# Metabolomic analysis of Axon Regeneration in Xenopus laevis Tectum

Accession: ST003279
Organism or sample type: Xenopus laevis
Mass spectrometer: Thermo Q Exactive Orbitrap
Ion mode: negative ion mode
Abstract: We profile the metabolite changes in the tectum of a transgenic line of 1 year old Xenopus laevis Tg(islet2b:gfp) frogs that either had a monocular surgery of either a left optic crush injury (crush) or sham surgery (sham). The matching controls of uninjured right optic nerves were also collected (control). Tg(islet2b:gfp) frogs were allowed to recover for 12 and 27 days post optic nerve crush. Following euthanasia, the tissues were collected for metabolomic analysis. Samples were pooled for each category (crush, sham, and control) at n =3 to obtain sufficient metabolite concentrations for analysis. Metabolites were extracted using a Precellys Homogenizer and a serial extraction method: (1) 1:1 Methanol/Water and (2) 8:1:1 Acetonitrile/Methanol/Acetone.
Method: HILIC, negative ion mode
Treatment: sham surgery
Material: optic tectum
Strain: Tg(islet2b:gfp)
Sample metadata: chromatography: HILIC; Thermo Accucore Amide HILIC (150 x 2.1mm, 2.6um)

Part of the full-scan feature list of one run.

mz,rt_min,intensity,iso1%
123.901,1.84,2.0e5,-
386.075,1.84,2.0e5,13
135.970,1.84,1.9e5,-
191.855,1.84,1.9e5,-
206.013,1.84,1.8e5,-
138.005,1.84,1.8e5,-
170.870,1.84,1.8e5,-
328.129,1.84,1.7e5,14
179.840,1.84,1.7e5,-
232.109,1.84,1.6e5,20
235.926,1.84,1.6e5,-
223.799,1.84,1.6e5,-
221.801,1.84,1.6e5,-
244.986,1.84,1.5e5,-
144.923,1.84,1.5e5,-
162.982,1.84,1.5e5,-
168.989,1.84,1.5e5,-
105.959,1.84,1.5e5,-
246.125,1.84,1.4e5,-
381.161,1.84,1.4e5,-
199.800,1.84,1.4e5,-
116.928,1.84,1.4e5,-
128.959,1.84,1.3e5,-
256.050,1.84,1.3e5,-
144.991,1.84,1.3e5,-
178.880,1.84,1.2e5,-
146.938,1.84,1.2e5,-
82.953,1.84,1.2e5,-
166.833,1.84,1.1e5,-
185.865,1.84,1.1e5,-
119.946,1.84,1.1e5,-
372.131,1.84,1.1e5,-
133.991,1.84,1.1e5,-
145.050,1.84,1.1e5,-
253.827,1.84,1.0e5,-
228.994,1.84,1.0e5,-
441.682,1.84,1.0e5,-
182.988,1.84,9.9e4,-
439.685,1.84,9.8e4,-
89.023,1.84,9.6e4,-
314.113,1.84,9.5e4,-
225.796,1.84,9.5e4,-
216.877,1.84,9.5e4,-
203.844,1.84,9.4e4,-
177.844,1.84,9.2e4,-
256.822,1.84,8.8e4,-
129.975,1.84,8.8e4,-
250.112,1.84,8.7e4,-
84.008,1.84,8.6e4,-
300.097,1.84,8.4e4,-
219.091,1.84,8.3e4,-
258.820,1.84,8.2e4,-
102.956,1.84,8.2e4,-
263.115,1.84,8.2e4,-
226.824,1.84,8.1e4,-
180.973,1.84,8.1e4,-
129.055,1.84,8.0e4,-
182.896,1.84,8.0e4,-
172.867,1.84,7.9e4,-
146.965,1.84,7.9e4,-
249.100,1.84,7.8e4,-
160.022,1.84,7.7e4,-
287.152,1.84,7.6e4,-
236.096,1.84,7.6e4,-
231.071,1.84,7.3e4,-
222.080,1.84,7.2e4,-
224.804,1.84,7.2e4,-
161.849,1.84,7.1e4,-
193.035,1.84,7.1e4,-
344.980,1.84,7.0e4,-
75.008,1.84,6.9e4,-
245.948,1.84,6.9e4,-
222.811,1.84,6.8e4,-
336.078,1.84,6.7e4,-
180.878,1.84,6.7e4,-
261.814,1.84,6.5e4,-
142.896,1.84,6.5e4,-
125.899,1.84,6.3e4,-
194.988,1.84,6.3e4,-
164.102,1.84,6.2e4,-
325.185,1.84,6.1e4,-
332.124,1.84,6.1e4,-
163.839,1.84,6.1e4,-
167.836,1.84,6.1e4,-
179.842,1.84,6.0e4,-
115.003,1.84,5.9e4,-
169.833,1.84,5.8e4,-
443.679,1.84,5.6e4,-
206.113,1.84,5.4e4,-
158.072,1.84,5.3e4,-
121.003,1.84,5.3e4,-
437.688,1.84,5.2e4,-
287.078,1.84,5.1e4,-
116.021,1.84,5.1e4,-
311.169,1.84,5.1e4,-
118.004,1.84,5.1e4,-
418.082,1.84,5.0e4,-
163.846,1.84,5.0e4,-
294.983,1.84,4.9e4,-
305.964,1.84,4.9e4,-
